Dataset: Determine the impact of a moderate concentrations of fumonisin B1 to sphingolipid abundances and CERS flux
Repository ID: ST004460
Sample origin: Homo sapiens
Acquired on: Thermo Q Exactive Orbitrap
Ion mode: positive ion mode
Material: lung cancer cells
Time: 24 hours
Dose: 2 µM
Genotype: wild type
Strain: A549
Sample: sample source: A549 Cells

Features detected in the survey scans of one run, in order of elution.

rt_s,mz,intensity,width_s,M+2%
754,845.623,3.1e5,6,-
754,840.709,2.4e5,8,-
755,781.595,1.1e6,5,-
755,771.562,6.5e5,7,-
755,1587.209,4.4e5,12,-
755,790.534,3.5e5,7,-
755,536.166,3.2e5,11,-
755,775.323,2.0e5,11,-
755,767.697,1.7e5,18,-
755,1629.259,4.7e5,10,-
755,703.576,3.1e5,19,-
755,820.586,3.0e5,5,-
756,794.569,1.7e6,9,-
756,852.589,7.4e5,8,-
756,844.620,4.6e5,7,-
756,313.274,4.3e5,15,-
756,868.558,1.7e5,5,-
756,666.640,1.7e5,7,-
756,658.541,1.3e6,5,-
756,775.596,1.2e6,10,-
756,641.514,4.4e5,4,-
756,831.665,4.0e5,4,-
756,882.277,2.9e5,6,-
756,661.616,1.9e5,24,-
756,807.573,1.8e5,5,-
756,1589.223,1.4e5,5,-
757,883.691,1.1e6,6,-
757,663.495,4.1e5,5,-
757,743.579,3.3e5,12,-
757,972.736,2.1e5,6,-
757,764.559,1.7e5,3,-
757,828.694,1.6e5,5,-
757,833.703,9.9e5,6,-
757,589.481,8.1e5,8,-
757,643.567,3.1e5,5,-
757,1937.607,2.7e5,4,-
757,832.621,2.3e5,5,-
757,780.554,2.1e5,16,-
757,492.427,1.9e5,24,-
757,1509.147,1.6e5,4,-
758,886.631,8.5e5,14,-
758,1020.348,7.7e5,5,-
758,694.708,3.4e5,6,-
758,806.569,3.2e5,13,-
758,1941.558,3.1e5,2,-
758,998.246,3.0e5,5,-
758,791.682,1.9e5,4,-
758,1294.366,7.4e5,5,107
758,785.627,3.0e5,13,-
758,832.585,2.0e5,12,-
758,799.545,1.7e5,14,-
758,905.672,1.7e5,4,-
758,671.620,1.4e5,18,-
759,742.576,7.5e5,11,-
759,885.698,4.4e5,6,-
759,506.443,3.3e5,20,-
759,541.408,3.2e5,10,-
759,517.448,2.9e5,24,-
759,402.322,2.4e5,5,-
759,311.258,2.2e5,6,-
759,532.467,2.1e5,23,-
759,827.654,4.1e5,7,-
759,795.635,3.6e5,5,-
759,782.285,2.9e5,16,-
759,778.656,2.4e5,6,-
759,699.665,2.4e5,6,-
759,819.572,2.1e5,4,-
759,1508.145,2.0e5,6,-
759,984.279,1.8e5,5,-
759,809.626,1.6e5,7,-
760,909.698,1.5e6,5,14
760,907.691,1.2e6,5,-
760,820.573,2.5e5,4,-
760,931.679,2.1e5,4,-
760,1592.199,2.0e5,10,-
760,929.673,1.8e5,4,-
760,734.527,1.7e5,39,-
760,490.419,1.5e5,8,-
760,852.649,1.2e6,8,16
760,826.651,2.7e5,6,-
760,886.693,2.1e5,7,-
761,802.668,1.3e6,4,-
761,620.599,7.6e5,6,-
761,602.588,2.0e5,6,-
761,874.631,1.9e5,9,-
761,779.660,1.5e5,3,-
762,611.545,6.6e5,10,-
762,622.605,4.5e5,6,-
762,792.591,3.5e5,16,-
762,1194.821,1.6e5,5,-
762,719.543,1.5e5,7,-
762,914.665,7.0e5,14,22
762,726.543,6.9e5,5,-
762,1056.278,3.4e5,8,90
762,639.497,2.4e5,5,-
762,1174.782,1.9e5,4,66
762,748.527,1.6e5,12,-
762,538.520,1.4e5,3,-
763,821.652,1.5e6,8,39
763,572.526,2.7e5,5,-
763,617.515,1.9e5,4,-
763,682.586,1.7e5,5,-
763,511.398,1.4e5,17,-
763,1152.800,5.6e5,5,63
763,634.542,5.5e5,5,-
763,853.670,4.3e5,11,-
763,563.541,3.2e5,6,-
763,844.584,3.1e5,8,-
763,692.692,2.8e5,10,-
763,822.792,1.7e5,5,-
763,790.561,1.4e5,14,-
764,610.542,1.6e6,9,-
764,615.497,8.3e5,9,-
764,837.687,7.9e5,9,-
764,786.639,6.1e5,9,-
764,675.666,3.3e5,10,-
764,727.546,2.9e5,6,-
764,766.693,2.7e5,28,-
764,577.481,1.7e5,5,-
764,575.504,1.3e6,9,-
764,839.692,1.1e6,7,-
764,684.557,1.0e6,6,10
764,912.647,5.2e5,12,-
764,537.489,4.5e5,10,-
764,339.290,3.9e5,16,-
764,689.513,3.1e5,6,-
764,754.541,2.0e5,3,-
764,846.590,1.8e5,5,-
764,861.675,1.7e5,6,-
764,612.547,1.6e5,9,-
765,803.683,2.9e5,7,-
765,681.583,2.7e5,7,-
765,822.603,1.7e6,7,-
765,824.613,1.6e6,9,-
765,827.681,1.1e6,10,-
765,810.674,8.9e5,10,-
765,648.621,4.0e5,5,-
765,667.531,1.9e5,5,-
765,673.651,1.6e5,12,-
766,706.577,1.6e6,5,31
766,828.684,1.5e6,10,-
766,850.666,7.8e5,10,-
766,787.643,2.9e5,9,-
766,699.651,1.8e5,21,-
766,690.516,1.4e5,3,-
766,489.416,4.4e5,20,-
766,1594.215,1.6e5,6,-
767,762.601,1.3e6,6,-
767,825.616,7.6e5,8,-
767,619.567,5.0e5,6,-
767,798.541,3.6e5,15,-
767,810.638,3.0e5,9,-
767,1130.130,2.1e5,3,-
767,834.638,1.6e5,9,-
767,605.624,8.6e5,6,-
767,310.311,3.9e5,5,-
767,899.647,3.0e5,8,-
767,603.524,2.4e5,4,-
767,996.312,2.1e5,6,-
767,848.771,1.8e5,14,-
767,893.675,1.8e5,11,-
767,690.649,1.6e5,9,-
767,733.709,1.6e5,6,-
767,1152.111,1.5e5,3,-
767,623.621,1.5e5,3,-
768,851.664,9.3e5,12,-
768,874.654,4.4e5,9,-
768,807.665,4.0e5,6,-
768,810.756,3.0e5,16,-
768,392.293,2.8e5,6,-
768,768.532,2.4e5,5,-
768,603.609,2.4e5,7,-
768,1228.016,1.6e5,4,-
768,1506.124,1.4e5,5,-
768,622.651,5.7e5,6,-
768,997.312,2.3e5,4,-
768,1087.159,1.6e5,4,-
768,876.662,1.5e5,9,-
769,877.665,1.2e6,10,24
769,660.557,1.1e6,6,12
769,774.540,8.7e5,7,-
769,905.355,8.4e5,5,-
769,863.635,7.6e5,14,-
769,1460.145,6.1e5,5,62
769,689.646,3.7e5,8,-
769,774.601,3.4e5,3,-
769,1482.127,2.8e5,5,98
769,503.108,2.5e5,6,-
769,644.534,2.2e5,5,-
769,857.681,1.6e5,5,-
769,888.328,1.2e6,5,-
769,665.513,5.3e5,5,-
770,639.572,3.5e5,6,-
770,841.680,3.3e5,4,-
770,1510.160,3.0e5,5,61
770,625.520,1.5e5,6,-
770,1173.089,1.5e5,3,-
770,808.668,1.4e6,10,-
770,848.659,1.3e6,10,-
770,602.567,6.3e5,5,-
770,646.615,5.2e5,10,-
770,643.531,4.3e5,6,-
770,555.424,3.3e5,7,-
770,940.681,3.2e5,6,-
770,855.696,2.7e5,7,-
770,910.310,2.6e5,5,-
770,824.556,2.5e5,7,-
770,807.611,1.6e5,5,-
770,811.641,1.6e5,6,-
770,561.562,1.4e5,10,-
771,825.686,1.2e6,7,-
771,802.574,1.2e6,6,19
771,752.714,4.3e5,10,-
771,1189.112,3.6e5,3,-
771,800.645,2.8e5,12,-
771,664.625,2.1e5,6,-
771,331.315,1.6e5,5,-
771,754.694,1.5e5,9,-
771,1194.068,9.7e5,4,34
771,624.502,9.2e5,5,-
771,480.515,9.1e5,5,-
771,567.530,6.4e5,5,-
771,586.546,6.0e5,5,-
771,827.693,5.5e5,10,-
771,598.542,5.2e5,7,-
771,563.505,5.2e5,6,-
771,1138.812,4.1e5,5,-
771,848.618,3.8e5,5,-
771,1137.809,3.5e5,6,-
771,572.451,2.8e5,6,-
772,784.668,1.2e6,6,101
772,636.557,4.5e5,10,-
772,607.522,3.2e5,5,-
772,1158.788,2.5e5,6,-
772,615.572,2.1e5,15,-
772,641.512,1.8e5,5,-
772,847.668,1.5e5,6,-
773,766.657,6.0e5,5,104
773,806.649,5.7e5,5,39
773,850.630,4.6e5,9,-
773,606.610,2.1e5,5,-
773,1136.806,4.4e5,6,-
773,903.681,2.0e5,9,-
774,732.591,1.4e6,4,33
774,820.584,4.9e5,6,-
774,591.572,4.0e5,6,-
774,1139.815,2.5e5,5,-
774,601.520,2.2e5,13,-
774,826.573,1.9e5,4,-
774,852.694,1.5e5,4,-
774,804.592,9.2e5,5,-
774,657.582,5.6e5,6,-
774,956.579,2.8e5,14,45
774,750.734,2.3e5,8,-
774,717.677,2.0e5,15,-
775,846.638,1.3e6,7,-
775,783.612,4.3e5,5,-
775,867.610,2.8e5,5,60
775,1518.240,1.6e5,5,106
775,938.662,1.4e5,3,-
775,834.671,6.8e5,5,-
775,917.685,4.9e5,7,-
775,826.626,4.3e5,9,-
775,939.551,3.6e5,8,-
775,839.661,2.8e5,6,-
775,612.182,1.8e5,6,-
775,915.696,1.7e5,3,-
776,632.625,5.3e5,4,-
776,748.585,4.5e5,7,28
776,896.637,1.6e5,3,-
776,810.683,1.7e6,5,-
776,990.746,9.1e5,6,75
776,794.678,9.0e5,6,21
776,832.665,5.7e5,5,-
776,762.602,5.3e5,13,-
776,802.690,5.3e5,5,-
776,792.671,5.0e5,6,-
776,630.619,4.0e5,5,-
776,1012.728,3.3e5,5,86
776,648.629,2.4e5,3,-
776,828.696,2.1e5,7,-
776,771.639,1.7e5,4,-
776,669.547,1.6e5,3,-
777,803.693,1.1e6,6,16
777,888.646,7.2e5,12,-
777,793.674,5.8e5,5,-
777,827.631,5.2e5,7,-
777,826.659,2.0e5,4,-
777,750.594,1.7e5,3,-
777,836.595,1.7e5,4,-
777,660.490,1.4e5,6,-
777,812.618,1.0e6,9,-
777,974.742,2.9e5,3,-
777,1231.008,2.5e5,5,-
777,972.735,2.2e5,8,-
777,1576.340,2.1e5,3,-
777,1543.252,1.5e5,4,-
777,773.646,1.4e5,3,-
778,698.255,1.0e6,6,36
778,762.636,4.0e5,6,-
778,1589.322,2.8e5,3,-
778,1546.265,2.3e5,3,-
778,1569.264,2.0e5,8,93
778,1600.347,4.9e5,4,-
778,1635.421,3.4e5,5,-
778,860.697,3.3e5,6,-
778,776.593,2.8e5,6,-
778,1649.349,2.7e5,6,-
778,1605.313,2.2e5,3,-
778,1273.493,1.9e5,5,-
778,393.195,1.5e5,22,-
779,1060.284,8.0e5,5,-
779,636.620,3.3e5,5,-
779,748.543,2.1e5,9,-
779,1638.343,1.7e5,4,-
779,1640.864,1.6e5,5,-
779,851.641,1.5e6,8,92
779,1626.365,9.7e5,5,-
779,1077.311,8.8e5,5,-
779,506.530,8.8e5,6,-
779,634.613,4.9e5,5,-
779,1231.508,2.9e5,5,-
779,843.696,2.5e5,10,-
779,1219.511,2.3e5,4,-
779,624.557,2.2e5,8,-
779,792.569,2.1e5,13,-
779,640.318,1.6e5,25,-
780,796.667,1.2e6,6,90
780,891.694,1.0e6,5,29
780,821.734,9.9e5,7,-
780,1368.385,7.1e5,5,100
780,758.596,4.2e5,12,-
780,1243.011,3.8e5,6,-
780,1593.267,3.1e5,5,-
780,837.172,3.0e5,7,-
780,1648.348,2.7e5,5,-
780,719.579,2.2e5,14,-
780,919.678,1.6e5,4,-
780,1638.431,3.8e5,5,-
780,940.740,3.7e5,13,-
780,1442.329,2.6e5,5,-
780,836.169,2.6e5,4,-
780,1061.287,2.4e5,6,-
780,778.599,2.1e5,8,-
780,589.519,2.0e5,10,-
780,685.436,1.5e5,12,-
781,866.606,2.3e5,15,-
781,1440.322,2.2e5,3,-
781,426.319,2.2e5,6,-
781,362.218,1.7e5,22,-
781,870.636,2.9e5,10,-
781,686.593,2.2e5,8,-
781,845.703,1.9e5,10,-
782,591.621,1.2e6,6,-
782,1462.304,4.3e5,5,-
782,648.618,4.3e5,6,-
782,665.598,4.1e5,6,-
782,1254.278,2.9e5,3,-
782,1242.508,2.5e5,6,-
782,744.556,2.4e5,21,-
782,579.621,2.1e5,5,-
782,1404.176,2.0e5,5,-
782,608.625,1.9e6,6,-
782,313.274,1.5e6,6,-
782,626.636,1.0e6,6,-
782,807.612,6.2e5,9,-
782,686.573,6.2e5,7,-
782,1276.259,4.6e5,4,59
782,792.709,2.9e5,16,-
782,1406.181,2.4e5,6,-
782,569.514,1.8e5,4,-
782,826.751,1.7e5,6,-
783,1218.133,3.6e5,5,-
783,603.591,1.6e5,9,-
783,800.655,1.8e6,13,15
783,866.724,6.6e5,19,-
783,828.589,2.8e5,8,-
783,606.554,1.8e5,7,-
783,769.559,1.8e5,18,-
783,922.652,1.6e5,10,-
783,778.333,1.6e5,26,-
783,344.226,1.6e5,35,-
783,660.490,1.4e5,49,-
784,806.608,1.3e6,7,-
784,894.630,2.6e5,15,-
784,808.614,2.4e5,12,-
784,600.521,2.1e5,6,-
784,492.427,1.8e5,23,-
784,918.688,1.7e5,8,-
784,874.671,1.4e5,12,-
785,633.582,9.0e5,7,-
785,895.633,3.2e5,5,38
785,607.471,2.2e5,6,-
785,883.695,1.6e5,4,-
785,790.561,1.5e5,18,-
785,916.680,9.5e5,17,-
785,796.584,8.8e5,6,34
785,885.706,7.4e5,5,48
785,669.547,1.7e5,7,-
785,766.539,1.4e5,20,-
